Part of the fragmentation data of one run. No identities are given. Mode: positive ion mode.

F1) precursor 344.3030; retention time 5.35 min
326.9136,5.0 | 326.3039,12.6 | 324.1754,5.1 | 310.2808,9.0 | 309.2912,12.9 | 308.2931,100.0 | 306.2823,7.8 | 289.2440,7.0 | 278.2843,8.5 | 242.2578,5.4 | 225.2241,12.1 | 183.1228,5.5 | 167.0823,5.7 | 86.0625,5.9

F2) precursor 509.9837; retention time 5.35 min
508.0034,48.5 | 507.5095,100.0 | 498.5043,66.0 | 489.4912,35.0 | 351.1836,33.7 | 307.8046,48.2 | 279.1822,35.9 | 202.1160,46.6 | 184.0720,33.0 | 165.0996,33.7 | 133.0810,56.9 | 103.0706,45.3 | 89.0617,54.7 | 88.0827,38.8

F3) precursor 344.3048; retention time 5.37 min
326.9108,6.5 | 326.3032,18.7 | 309.2927,19.4 | 308.3600,8.2 | 308.2951,100.0 | 296.2955,7.7 | 278.2816,38.0 | 269.2103,8.5 | 233.0894,6.9 | 232.2023,5.8 | 208.2122,6.5 | 115.0762,7.1 | 95.0895,7.0 | 79.0632,9.1

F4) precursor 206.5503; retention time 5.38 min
204.0553,13.0 | 199.0087,5.8 | 197.1545,8.7 | 197.0117,40.5 | 195.0494,17.9 | 178.9988,17.0 | 178.1138,9.0 | 176.9603,10.6 | 171.9660,21.1 | 164.1172,6.1 | 160.9871,16.4 | 105.0314,100.0

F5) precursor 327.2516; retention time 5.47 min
309.2335,17.4 | 309.1694,14.2 | 309.0984,12.3 | 308.9116,13.6 | 306.9937,14.2 | 301.0979,16.3 | 290.8906,12.5 | 266.9523,20.7 | 259.0847,18.2 | 227.2213,65.1 | 226.2128,100.0 | 217.1947,16.1 | 136.0095,15.3 | 117.1013,22.0

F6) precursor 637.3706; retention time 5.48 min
635.4495,43.0 | 634.3884,85.3 | 549.3454,45.2 | 543.5361,47.7 | 504.2754,40.5 | 439.2630,36.9 | 408.8406,41.6 | 216.1314,41.9 | 199.0875,43.0 | 194.1162,41.9 | 133.0853,53.4 | 117.0900,43.4 | 103.0737,100.0 | 89.0542,41.2

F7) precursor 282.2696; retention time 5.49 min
276.8971,62.5 | 265.1304,50.0 | 263.9100,65.0 | 252.2769,93.3 | 242.0810,99.2 | 234.9221,68.3 | 233.9338,79.1 | 224.8938,84.2 | 209.8706,51.7 | 204.9157,92.5 | 203.0603,82.5 | 169.1562,55.0 | 110.1092,100.0 | 95.0871,48.3

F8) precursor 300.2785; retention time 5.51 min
297.3263,15.4 | 295.1205,15.2 | 291.0787,19.9 | 283.3000,12.5 | 282.2798,100.0 | 263.9647,13.3 | 260.9040,19.5 | 259.1476,13.9 | 255.1501,23.6 | 254.9130,22.1 | 252.2662,15.8 | 251.9036,20.7 | 234.9068,13.5 | 211.2111,17.6

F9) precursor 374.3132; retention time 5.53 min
363.0039,37.2 | 353.1623,46.3 | 346.3961,33.0 | 335.1708,23.2 | 333.1153,31.6 | 323.0891,27.0 | 265.8608,32.3 | 257.2469,24.6 | 256.2373,62.8 | 255.2356,100.0 | 254.8825,23.9 | 248.0393,25.3 | 247.0847,30.9 | 229.0800,31.2

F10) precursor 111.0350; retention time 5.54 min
107.1260,17.1 | 97.0274,100.0 | 74.9293,53.3

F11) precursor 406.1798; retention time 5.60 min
389.1908,14.9 | 389.1695,13.4 | 388.4333,13.6 | 388.1810,100.0 | 368.8719,12.9 | 317.2773,13.3 | 280.2168,14.4 | 274.1904,15.5 | 263.1283,13.1 | 232.9321,32.4 | 229.9379,15.0 | 223.9334,17.3 | 111.0478,16.6 | 93.0703,16.1

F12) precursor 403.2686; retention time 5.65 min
388.1848,49.6 | 385.2637,77.3 | 370.8787,57.2 | 366.1528,37.8 | 340.3624,68.1 | 323.1197,57.2 | 316.2231,81.5 | 307.8360,74.0 | 277.0104,69.8 | 273.9189,74.8 | 270.2425,81.5 | 245.8447,100.0 | 245.0724,77.3 | 178.9743,56.3

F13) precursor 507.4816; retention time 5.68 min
505.3235,58.1 | 504.3510,47.3 | 463.3014,55.7 | 454.9383,49.1 | 441.1681,71.9 | 424.3368,52.7 | 353.8899,73.1 | 353.1627,49.1 | 348.2463,43.1 | 321.9285,100.0 | 308.9587,47.3 | 211.0580,53.3 | 177.1041,46.1 | 139.1113,53.3

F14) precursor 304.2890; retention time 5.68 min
302.2660,15.4 | 302.1752,7.6 | 291.1605,16.6 | 275.8812,15.4 | 268.0738,25.9 | 262.9969,12.2 | 237.1448,13.8 | 213.2385,35.5 | 212.2400,100.0 | 91.0535,26.9

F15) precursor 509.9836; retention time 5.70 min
507.4929,100.0 | 499.4954,19.4 | 498.5902,21.4 | 498.4971,60.6 | 473.3633,19.4 | 473.1658,21.4 | 395.4837,29.1 | 336.1555,19.4 | 321.9326,21.6 | 321.8991,18.7 | 281.8996,23.6 | 211.1337,24.7 | 125.0965,19.6 | 117.0883,22.7

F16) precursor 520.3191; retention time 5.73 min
507.9908,75.6 | 507.4976,100.0 | 501.1853,27.8 | 498.4931,29.6 | 452.9653,29.3 | 451.4983,41.0 | 430.3212,32.1 | 395.4883,36.7 | 311.2193,31.2 | 225.1762,31.2 | 184.0714,43.2 | 179.1133,41.0 | 133.0845,36.7 | 76.0733,27.8

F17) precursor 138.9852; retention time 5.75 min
120.9809,58.0 | 102.9677,22.3 | 84.9573,100.0

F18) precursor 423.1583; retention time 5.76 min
407.1524,9.3 | 406.1635,25.5 | 405.1616,100.0 | 388.1786,5.1 | 379.2045,8.5 | 369.1340,16.0 | 362.1491,4.8 | 357.1426,5.4 | 353.1286,4.7 | 351.1304,24.7 | 346.2159,5.0 | 277.0043,6.6 | 266.1593,4.5 | 254.8764,4.7

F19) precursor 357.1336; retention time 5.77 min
355.2872,29.6 | 355.1491,100.0 | 338.8656,41.5 | 337.2329,23.8 | 337.1741,27.9 | 326.9164,23.5 | 322.7960,26.5 | 293.8911,36.7 | 271.0899,21.8 | 250.8585,21.8 | 244.2300,23.8 | 201.0392,34.7 | 136.1006,24.8 | 127.0762,32.0

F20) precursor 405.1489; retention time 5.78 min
387.1439,88.8 | 385.1516,59.2 | 367.1423,83.2 | 316.8468,73.6 | 305.1760,62.4 | 295.0180,76.8 | 288.1987,100.0 | 283.1375,60.8 | 270.2465,79.2 | 236.0301,82.4 | 226.2211,80.8 | 133.0887,62.4 | 131.0835,60.0 | 109.0978,61.6

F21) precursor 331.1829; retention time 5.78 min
329.1872,44.2 | 321.2100,29.6 | 315.2213,25.6 | 313.9076,15.6 | 313.1841,65.3 | 311.3242,40.7 | 310.9136,44.2 | 296.1954,22.6 | 295.8957,39.2 | 295.1746,29.2 | 253.2109,100.0 | 248.9365,40.2 | 241.9343,36.2 | 157.0353,32.2

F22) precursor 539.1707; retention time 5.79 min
516.4515,100.0 | 427.9912,63.9 | 394.3370,56.9 | 362.1717,63.2 | 284.8409,87.5 | 265.1705,68.1 | 263.0788,59.7 | 185.1580,68.7 | 169.1179,70.1 | 165.0878,59.0 | 121.0996,74.3 | 117.0900,59.0 | 103.0747,94.5 | 89.0615,57.7

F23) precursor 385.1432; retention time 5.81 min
369.1493,12.6 | 368.1544,27.4 | 367.1477,100.0 | 305.2029,14.3 | 305.1531,7.7 | 304.1728,7.8 | 288.1894,12.4 | 287.1855,24.3 | 277.1644,8.0 | 269.1791,20.4 | 261.1714,19.5 | 243.1618,40.7 | 223.1286,7.9 | 193.0933,10.2

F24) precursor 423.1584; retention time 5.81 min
421.3388,32.1 | 421.2830,14.9 | 407.1622,22.1 | 406.1645,34.9 | 405.1646,100.0 | 401.8656,17.0 | 370.1497,18.4 | 369.1344,25.3 | 363.3339,14.7 | 352.1295,10.9 | 351.1269,38.7 | 319.2770,14.8 | 296.2990,14.8 | 229.0741,12.0

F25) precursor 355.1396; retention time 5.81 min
353.1545,41.2 | 338.2265,77.2 | 337.6805,82.3 | 331.1923,41.2 | 295.2554,52.9 | 280.8894,52.9 | 245.1913,44.1 | 241.0733,36.8 | 236.8659,46.3 | 194.9114,40.5 | 174.9559,39.7 | 172.9397,37.5 | 142.9384,42.6 | 136.0127,100.0

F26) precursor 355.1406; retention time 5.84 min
353.3020,61.1 | 353.2531,100.0 | 353.2112,29.6 | 336.1553,30.9 | 336.0289,37.0 | 335.6816,63.0 | 318.0745,51.9 | 309.0389,59.9 | 298.9172,45.1 | 290.9104,57.4 | 289.8126,22.2 | 270.7440,61.1 | 195.0618,32.7 | 184.0758,60.5

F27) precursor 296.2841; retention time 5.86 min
276.9072,80.6 | 268.1742,73.7 | 266.9525,68.0 | 260.7113,21.3 | 258.9485,100.0 | 234.9006,77.7 | 226.1870,16.5 | 222.1008,17.5 | 212.9207,28.2 | 193.0378,63.1 | 189.1128,29.1 | 167.1029,75.7

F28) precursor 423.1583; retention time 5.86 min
421.3459,50.5 | 407.2763,33.6 | 406.1642,66.8 | 405.1694,100.0 | 387.3681,28.2 | 360.3703,27.8 | 353.1912,33.6 | 351.9173,28.5 | 310.8182,33.6 | 308.9169,34.3 | 293.0639,32.1 | 250.1301,37.5 | 208.0943,38.6 | 154.0279,30.3

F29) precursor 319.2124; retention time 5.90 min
306.1394,65.5 | 301.2253,66.4 | 300.9092,36.2 | 284.1244,54.3 | 270.1260,56.9 | 262.8672,38.8 | 261.0393,73.3 | 233.8966,81.0 | 232.0074,100.0 | 217.0375,56.0 | 213.0249,27.6 | 212.9157,63.8 | 88.9540,15.5

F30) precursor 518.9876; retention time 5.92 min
517.3303,100.0 | 516.5070,55.2 | 516.3579,47.3 | 507.9901,44.1 | 507.4946,65.7 | 436.1610,38.1 | 397.3418,33.0 | 366.2016,31.4 | 344.1727,34.3 | 337.1769,34.0 | 319.9369,31.4 | 215.0637,31.4 | 164.9554,34.6 | 104.1135,35.2

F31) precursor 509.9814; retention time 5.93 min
507.9982,56.5 | 507.4953,100.0 | 498.4893,49.4 | 495.4441,21.1 | 475.4846,26.0 | 465.5229,21.6 | 462.1630,25.2 | 287.1284,29.0 | 268.9190,27.0 | 257.0682,16.8 | 236.9609,17.8 | 221.1563,16.8 | 133.0843,23.7 | 89.0600,32.8

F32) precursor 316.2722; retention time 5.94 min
311.9469,12.7 | 308.9092,40.6 | 298.2863,34.1 | 298.2364,23.6 | 283.0868,34.5 | 279.2279,23.1 | 260.0920,14.4 | 255.2266,22.3 | 244.0879,29.7 | 215.1407,30.6 | 150.0593,49.3 | 110.9053,7.9 | 106.0835,100.0

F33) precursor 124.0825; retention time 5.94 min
124.0851,100.0 | 107.9376,32.1

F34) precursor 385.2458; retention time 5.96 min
383.2686,100.0 | 378.0909,59.3 | 357.1624,53.3 | 350.8593,77.8 | 338.8811,57.8 | 329.8979,77.0 | 314.8388,78.5 | 269.2508,54.8 | 262.2546,60.0 | 259.0799,59.3 | 241.1450,54.8 | 230.0969,74.1 | 203.1106,71.9 | 143.0011,62.2

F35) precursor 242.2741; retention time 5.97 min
227.0368,66.7 | 223.0498,39.8 | 222.8068,30.6 | 209.0354,38.9 | 183.0254,83.3 | 171.0936,100.0 | 113.1306,84.2

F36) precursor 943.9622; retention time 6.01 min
930.5773,62.7 | 909.6064,67.0 | 901.9689,61.9 | 878.6346,69.5 | 752.1341,94.9 | 730.5166,70.3 | 688.6882,63.6 | 628.5237,65.3 | 553.8568,100.0 | 518.0637,88.1 | 362.3044,90.7 | 221.1328,89.0 | 184.0738,66.1 | 89.0599,88.1

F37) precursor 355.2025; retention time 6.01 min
352.1851,16.7 | 337.2021,18.2 | 327.8682,30.7 | 326.0062,16.7 | 290.9171,25.7 | 288.9189,29.4 | 276.2702,22.0 | 275.0763,17.2 | 272.7290,16.4 | 261.2164,15.9 | 236.1463,23.5 | 187.0239,43.7 | 135.1158,19.8 | 107.0686,100.0

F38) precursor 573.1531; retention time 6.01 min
539.6743,50.2 | 521.1785,53.6 | 513.6982,56.1 | 489.2886,44.9 | 484.4977,49.3 | 468.3305,79.0 | 438.8370,64.9 | 404.0134,65.3 | 399.2357,58.0 | 390.8674,47.3 | 389.8632,50.2 | 227.1983,57.6 | 177.1153,53.2 | 102.0675,100.0

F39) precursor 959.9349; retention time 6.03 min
957.9733,45.7 | 804.4081,60.2 | 704.4457,60.9 | 598.2430,56.3 | 589.3939,76.1 | 577.7368,40.4 | 537.6041,100.0 | 499.3387,58.2 | 490.1135,49.0 | 476.1332,39.7 | 399.1870,47.7 | 346.8105,39.7 | 327.2075,59.6 | 293.2093,47.7

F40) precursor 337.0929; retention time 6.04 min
331.2232,64.4 | 327.9054,51.7 | 319.1975,83.9 | 309.8710,74.6 | 309.1943,77.1 | 305.1248,56.8 | 296.1845,83.1 | 296.1628,70.4 | 265.8571,62.7 | 186.9164,62.7 | 181.0878,85.6 | 167.9971,91.6 | 149.0224,91.6 | 138.1022,100.0

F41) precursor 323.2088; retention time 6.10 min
306.8977,70.7 | 306.8595,79.4 | 303.7898,19.6 | 296.9669,75.0 | 231.0802,91.4 | 230.1118,92.4 | 210.1584,80.5 | 91.0494,100.0

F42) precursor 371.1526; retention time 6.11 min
369.2000,69.4 | 355.0306,68.6 | 351.1822,100.0 | 335.8336,26.6 | 335.2594,50.0 | 331.2215,55.6 | 323.1827,60.5 | 311.3225,50.8 | 282.2854,60.5 | 263.2340,50.8 | 229.0786,78.2 | 182.9658,55.6 | 157.0988,46.0 | 105.0688,87.9

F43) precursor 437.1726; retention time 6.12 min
420.4923,7.4 | 420.1815,28.0 | 419.1757,100.0 | 401.1629,13.0 | 383.1529,17.5 | 375.2422,9.5 | 365.1335,8.1 | 331.2129,10.4 | 287.1904,13.1 | 261.1740,16.3 | 258.9910,11.1 | 243.1630,15.4 | 240.9852,7.3 | 225.1493,9.3

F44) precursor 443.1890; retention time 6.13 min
438.2006,53.7 | 437.5234,24.9 | 437.1830,100.0 | 423.1642,26.4 | 421.1792,22.6 | 419.1848,65.9 | 397.0575,25.8 | 383.1568,39.0 | 366.1570,47.2 | 365.1497,42.8 | 363.3170,31.4 | 330.9957,24.9 | 323.0754,24.6 | 222.9756,34.6

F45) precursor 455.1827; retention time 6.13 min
446.0056,47.9 | 439.1982,41.0 | 438.1907,88.1 | 437.1868,100.0 | 393.2462,38.0 | 378.0388,52.6 | 357.2289,41.9 | 331.2184,59.8 | 261.1779,38.5 | 243.1593,41.0 | 225.1620,57.7 | 184.0771,42.3 | 176.9848,57.3 | 95.0467,40.6

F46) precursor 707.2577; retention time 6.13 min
675.3286,7.9 | 667.8995,13.8 | 624.3349,8.4 | 514.1845,7.5 | 482.9515,8.1 | 439.3722,9.5 | 382.2245,7.9 | 365.1348,100.0 | 337.1913,7.7 | 313.2781,8.1 | 217.0591,9.2 | 163.0729,8.4 | 123.0893,7.5 | 89.0591,7.6

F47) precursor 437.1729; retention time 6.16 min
420.1811,13.3 | 419.3572,6.8 | 419.2280,13.4 | 419.1779,100.0 | 402.1715,10.0 | 401.1625,14.0 | 383.1534,17.1 | 378.9807,7.5 | 366.1535,9.5 | 365.1424,31.7 | 323.0425,8.1 | 276.9979,13.3 | 247.0877,5.9 | 222.9720,13.5

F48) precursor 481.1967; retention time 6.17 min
479.2653,46.6 | 461.1774,35.0 | 420.2726,48.9 | 419.2708,100.0 | 402.2491,39.9 | 401.2606,51.9 | 398.8486,35.0 | 357.2209,64.7 | 313.2017,62.8 | 287.1889,56.0 | 279.1925,35.0 | 269.1772,64.7 | 261.1771,77.5 | 243.1598,51.9

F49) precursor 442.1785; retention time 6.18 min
439.2065,10.7 | 437.1916,19.2 | 424.1751,9.8 | 421.1835,11.1 | 419.1788,32.9 | 365.2962,9.3 | 363.3091,100.0 | 342.1598,9.0 | 295.0228,9.7 | 235.0468,9.0 | 231.0862,11.1 | 196.1249,13.5 | 195.1157,14.7 | 187.0773,9.0

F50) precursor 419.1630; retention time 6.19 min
402.1640,45.1 | 401.3427,56.5 | 401.1626,93.7 | 399.3710,47.1 | 383.1570,100.0 | 372.7194,45.6 | 371.2544,50.2 | 369.2018,55.9 | 365.1467,47.1 | 350.9026,63.7 | 317.1545,60.1 | 295.3315,65.8 | 277.0048,80.3 | 223.0907,44.5

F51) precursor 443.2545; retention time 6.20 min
441.3747,22.7 | 440.7097,23.2 | 437.1902,45.2 | 424.1924,28.1 | 419.1791,41.0 | 401.1661,31.1 | 383.1592,31.3 | 366.1386,24.0 | 364.3086,68.7 | 363.3108,100.0 | 252.1010,26.2 | 233.1467,25.2 | 195.1373,24.4 | 85.0997,25.4

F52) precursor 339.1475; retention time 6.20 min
337.1068,100.0 | 334.1948,31.5 | 331.8790,8.3 | 331.6807,19.9 | 303.1454,21.3 | 295.2081,28.2 | 291.0756,46.3 | 270.9209,23.1 | 263.8769,31.9 | 261.1168,41.2 | 250.1404,41.2 | 197.0933,24.1 | 135.1191,41.7 | 95.0898,17.1

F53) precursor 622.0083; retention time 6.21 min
591.5311,46.0 | 586.9548,47.7 | 560.4112,51.9 | 540.0095,59.0 | 420.8443,51.5 | 414.9564,42.7 | 406.8380,59.0 | 393.9617,100.0 | 378.2183,58.2 | 284.8551,41.0 | 270.9381,41.9 | 250.1900,38.9 | 229.1269,41.0 | 99.0437,44.8

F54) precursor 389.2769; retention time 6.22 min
387.1690,100.0 | 380.8775,27.3 | 371.2778,43.0 | 369.1552,25.7 | 355.2847,26.3 | 305.1234,24.9 | 288.8960,23.9 | 237.2281,27.9 | 227.1171,26.0 | 219.2130,35.3 | 190.9518,57.6 | 180.1890,27.9 | 146.9102,39.0 | 111.1210,31.6

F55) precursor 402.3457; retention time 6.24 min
385.1535,20.1 | 369.1572,29.1 | 365.2054,23.6 | 325.1253,28.1 | 296.0233,26.8 | 285.1915,41.5 | 284.2670,30.3 | 283.2621,100.0 | 283.1943,24.0 | 277.0118,23.3 | 275.0677,27.1 | 271.0910,20.1 | 230.9308,25.9 | 226.2129,25.6

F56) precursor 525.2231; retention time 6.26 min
446.2845,64.7 | 445.2847,100.0 | 421.8190,47.3 | 419.2668,85.1 | 401.2491,67.7 | 375.2430,76.1 | 305.1977,59.7 | 247.2126,51.3 | 241.1448,53.3 | 203.0785,44.8 | 201.0987,68.7 | 145.0997,41.8 | 137.0964,44.3 | 117.0934,59.7

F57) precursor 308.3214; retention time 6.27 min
306.2487,100.0 | 239.1325,29.8 | 231.1047,91.5 | 192.1109,70.2

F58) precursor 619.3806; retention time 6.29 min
617.8704,70.2 | 617.3755,100.0 | 579.6299,28.6 | 480.9812,24.8 | 477.9864,30.2 | 472.2509,31.1 | 425.0930,27.4 | 419.2275,21.8 | 367.1444,21.5 | 365.1399,24.8 | 247.9309,26.9 | 243.9510,20.8 | 232.1351,24.1 | 226.9585,23.2

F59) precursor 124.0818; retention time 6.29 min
124.0841,100.0 | 115.9979,20.6 | 107.0548,23.2 | 104.9090,17.8

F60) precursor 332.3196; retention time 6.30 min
314.9244,13.2 | 302.8568,13.0 | 286.2153,13.2 | 262.1572,11.2 | 260.2814,3.1 | 241.2699,11.0 | 240.2648,100.0 | 233.0708,8.4 | 91.0545,17.2

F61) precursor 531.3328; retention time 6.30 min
529.3544,95.5 | 507.4860,59.9 | 473.5405,54.3 | 444.3231,53.7 | 371.2544,63.8 | 359.4050,54.8 | 289.1997,59.3 | 283.2610,60.5 | 233.1245,58.2 | 222.0826,69.5 | 202.9662,58.8 | 177.1120,100.0 | 143.0726,63.3 | 89.0588,68.4

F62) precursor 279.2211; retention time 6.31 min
243.2139,55.6 | 177.1257,50.0 | 175.1505,57.2 | 155.1049,64.5 | 153.0912,52.2 | 150.0984,48.9 | 149.0978,100.0 | 149.0195,70.6 | 127.1120,51.1 | 117.0672,49.4 | 101.0573,54.4 | 96.0869,54.4 | 95.0838,44.4 | 94.0673,53.3

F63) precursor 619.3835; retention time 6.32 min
617.4360,75.4 | 593.9675,69.0 | 587.3226,95.8 | 529.2952,71.8 | 497.8098,78.9 | 415.9758,79.6 | 331.9539,89.4 | 325.3676,83.8 | 315.2919,90.8 | 294.9348,71.1 | 291.9370,100.0 | 204.9734,59.1 | 124.0873,62.0 | 109.0989,71.8

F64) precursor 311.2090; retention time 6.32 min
309.3344,70.3 | 296.1176,60.4 | 295.2249,54.5 | 291.8929,72.3 | 289.1043,100.0 | 236.0635,75.2 | 180.9278,82.2 | 109.1007,57.4

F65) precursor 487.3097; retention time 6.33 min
485.3409,77.4 | 470.3265,63.7 | 466.3475,64.5 | 447.8564,64.5 | 413.1578,74.2 | 405.8534,100.0 | 389.8753,75.0 | 335.2143,59.7 | 309.1663,58.8 | 258.1896,70.9 | 235.1478,62.1 | 218.1429,73.4 | 172.1259,62.1 | 171.1156,70.9

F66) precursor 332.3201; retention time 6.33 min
313.2979,62.7 | 308.8998,45.6 | 295.1939,57.4 | 294.9294,52.1 | 291.8252,10.6 | 251.8487,55.6 | 251.1954,10.6 | 251.1162,50.3 | 241.2151,30.8 | 233.8981,67.5 | 149.0573,68.6 | 91.0563,100.0

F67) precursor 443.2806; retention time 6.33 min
432.8419,50.0 | 425.3315,55.0 | 414.1591,57.3 | 406.9060,61.2 | 383.1636,100.0 | 348.8960,51.7 | 348.8513,50.6 | 344.7995,50.0 | 331.2263,48.9 | 281.2164,57.9 | 268.8741,48.3 | 255.0309,50.6 | 240.9212,64.0 | 133.0830,46.6

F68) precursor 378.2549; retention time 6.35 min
366.9924,9.4 | 359.8626,16.1 | 359.7622,14.6 | 337.1685,8.4 | 320.2533,10.7 | 297.2372,8.9 | 272.8839,21.3 | 263.0811,13.6 | 249.0378,10.0 | 192.0626,10.6 | 191.0233,13.9 | 185.9005,12.7 | 167.0486,9.9 | 140.0370,100.0

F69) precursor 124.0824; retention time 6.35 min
124.1066,22.9 | 124.0850,100.0 | 124.0482,23.1 | 123.0907,11.4 | 123.0516,23.4

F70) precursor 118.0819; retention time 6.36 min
118.0854,100.0 | 115.9993,21.7 | 100.0229,15.2

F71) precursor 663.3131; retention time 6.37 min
661.3806,30.2 | 647.3812,31.8 | 641.7574,33.9 | 637.0431,35.9 | 590.3348,29.8 | 543.3898,100.0 | 474.2725,37.1 | 461.3310,29.0 | 454.0044,33.9 | 405.7950,32.7 | 319.0286,38.7 | 310.2816,35.5 | 239.0894,45.2 | 151.0717,50.4

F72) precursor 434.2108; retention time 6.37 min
432.2436,30.4 | 416.2105,100.0 | 415.1840,58.9 | 397.1764,30.0 | 358.3612,30.0 | 350.3193,31.5 | 345.0397,41.8 | 332.8448,29.6 | 332.1622,30.7 | 307.0075,37.0 | 278.1409,30.4 | 267.0389,34.1 | 240.9838,29.2 | 234.0490,32.2

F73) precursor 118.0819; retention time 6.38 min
118.0847,100.0 | 76.9784,26.5 | 76.1668,4.9

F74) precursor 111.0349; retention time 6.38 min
109.0333,95.4 | 97.0306,100.0 | 96.0075,50.0 | 91.0276,13.8 | 88.0208,77.7

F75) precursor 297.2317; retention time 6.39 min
295.2214,21.1 | 280.2353,24.3 | 279.2280,100.0 | 278.9246,22.7 | 262.9087,35.7 | 255.2647,31.8 | 219.2171,37.0 | 217.0541,24.3 | 193.1205,21.1 | 187.1456,19.2 | 183.1372,70.1 | 149.1224,27.3 | 143.1047,24.0 | 139.0009,28.2

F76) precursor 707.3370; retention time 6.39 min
705.4702,92.7 | 587.4112,78.9 | 563.6823,63.1 | 552.7750,65.1 | 551.7730,78.2 | 543.3764,85.5 | 474.4832,56.6 | 384.8013,65.1 | 309.1005,70.4 | 239.1088,71.0 | 184.0728,75.0 | 177.0476,57.2 | 133.0893,100.0 | 89.0587,82.9

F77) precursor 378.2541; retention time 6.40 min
372.2893,13.7 | 361.2764,14.4 | 360.3648,19.8 | 358.1665,10.6 | 321.8413,15.5 | 312.8546,18.2 | 303.1670,11.1 | 287.1487,11.8 | 275.1471,20.7 | 250.1092,17.2 | 237.2241,17.2 | 210.1457,19.3 | 195.1166,14.6 | 140.0411,100.0

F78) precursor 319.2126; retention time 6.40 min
317.2144,48.5 | 303.1936,19.1 | 301.2050,94.1 | 261.1408,92.7 | 245.8760,88.2 | 214.9268,100.0 | 185.9017,27.9

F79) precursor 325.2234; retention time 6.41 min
303.9352,40.3 | 297.1874,100.0 | 290.8944,49.6 | 285.0614,45.7 | 276.9992,72.1 | 269.1400,37.2 | 221.1773,77.5 | 186.0775,14.0 | 181.1446,77.5 | 144.0633,58.9 | 95.0463,59.7

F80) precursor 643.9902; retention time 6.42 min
642.4108,59.0 | 641.3958,67.5 | 474.8396,49.5 | 407.1708,51.5 | 375.2330,50.0 | 348.0021,57.0 | 338.2271,100.0 | 336.2073,49.5 | 327.1768,47.5 | 227.2040,87.5 | 211.1378,54.0 | 204.0755,55.0 | 171.0983,49.0 | 109.0992,50.0

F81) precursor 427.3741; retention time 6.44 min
325.3295,17.7 | 324.3242,100.0

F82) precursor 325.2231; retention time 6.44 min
323.2584,100.0 | 307.9119,47.8 | 290.8976,51.1 | 249.0532,29.7 | 213.1454,61.6

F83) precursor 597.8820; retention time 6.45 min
595.9476,64.3 | 555.1993,61.8 | 544.3828,57.6 | 542.3149,64.3 | 536.3297,71.5 | 443.3171,58.2 | 425.5175,55.2 | 419.2265,87.9 | 351.2020,73.3 | 233.0720,100.0 | 227.1982,56.4 | 133.0858,93.4 | 103.0753,71.5 | 89.0584,97.6

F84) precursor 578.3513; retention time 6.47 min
576.3561,19.7 | 575.4094,27.1 | 575.3608,10.9 | 464.2867,19.6 | 461.3165,10.7 | 432.0150,12.3 | 373.2099,10.6 | 329.8859,10.9 | 308.9936,10.2 | 227.2003,100.0 | 206.1331,11.7 | 200.1372,10.8 | 166.0896,13.4 | 149.0625,11.9

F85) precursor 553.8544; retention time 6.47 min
553.8542,90.5 | 478.3887,39.5 | 459.7919,39.9 | 428.8461,49.4 | 419.2531,53.5 | 375.2037,41.2 | 360.8714,37.9 | 241.1126,58.0 | 233.0623,42.0 | 227.2009,56.8 | 177.1141,72.0 | 173.1147,46.5 | 89.0593,76.1 | 87.0448,100.0

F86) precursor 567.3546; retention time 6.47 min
565.4856,8.5 | 565.4047,8.7 | 564.3290,9.5 | 552.0770,10.6 | 542.8116,9.7 | 542.3242,10.6 | 534.3381,8.3 | 521.2924,8.1 | 491.3061,10.2 | 228.2037,28.8 | 227.1989,100.0 | 221.1375,8.3 | 178.1104,9.7 | 173.0970,10.2

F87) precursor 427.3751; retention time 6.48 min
326.3278,6.2 | 325.3291,21.6 | 324.3256,100.0 | 309.2764,4.0

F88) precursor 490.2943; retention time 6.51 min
488.3622,22.5 | 487.8231,46.0 | 487.3619,42.4 | 487.3091,58.8 | 479.8186,22.5 | 399.2614,31.8 | 392.0243,23.0 | 318.8222,28.8 | 317.0873,24.7 | 284.1638,23.2 | 283.1682,100.0 | 276.1542,24.5 | 133.0867,24.0 | 99.0772,23.0

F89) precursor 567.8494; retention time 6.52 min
507.3609,14.1 | 399.7209,13.7 | 321.1861,28.3 | 309.2100,13.2 | 303.3537,13.4 | 303.1829,24.9 | 301.1861,15.0 | 287.1918,15.8 | 265.1552,15.4 | 263.1159,19.5 | 228.1994,12.9 | 227.2031,100.0 | 209.1884,18.0 | 147.1008,21.3

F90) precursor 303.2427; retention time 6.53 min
301.1654,15.4 | 285.2402,100.0 | 283.1608,16.7 | 276.1662,4.9 | 255.2064,4.8 | 229.2130,16.4 | 212.1968,6.3 | 211.2545,7.5 | 211.2074,62.6 | 203.0342,5.2 | 137.1316,14.1 | 123.1153,5.0 | 111.1167,5.0 | 95.0798,6.4

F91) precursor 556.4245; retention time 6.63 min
553.3834,18.6 | 540.4177,31.6 | 539.4158,100.0 | 478.3239,15.2 | 440.3939,12.9 | 371.2266,26.0 | 359.8665,15.7 | 332.3145,13.5 | 283.2619,12.8 | 271.2608,20.0 | 257.2467,15.7 | 221.1370,13.2 | 201.1419,12.9 | 133.0815,16.7

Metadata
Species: Homo sapiens
Acquired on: maXis
Material: facial skin swab
Extract: ethanol-water 1:1
Clinical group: healthy
Method: C18 reverse phase, ESI positive, maXis
Study: Shiseido skin samples
Accession: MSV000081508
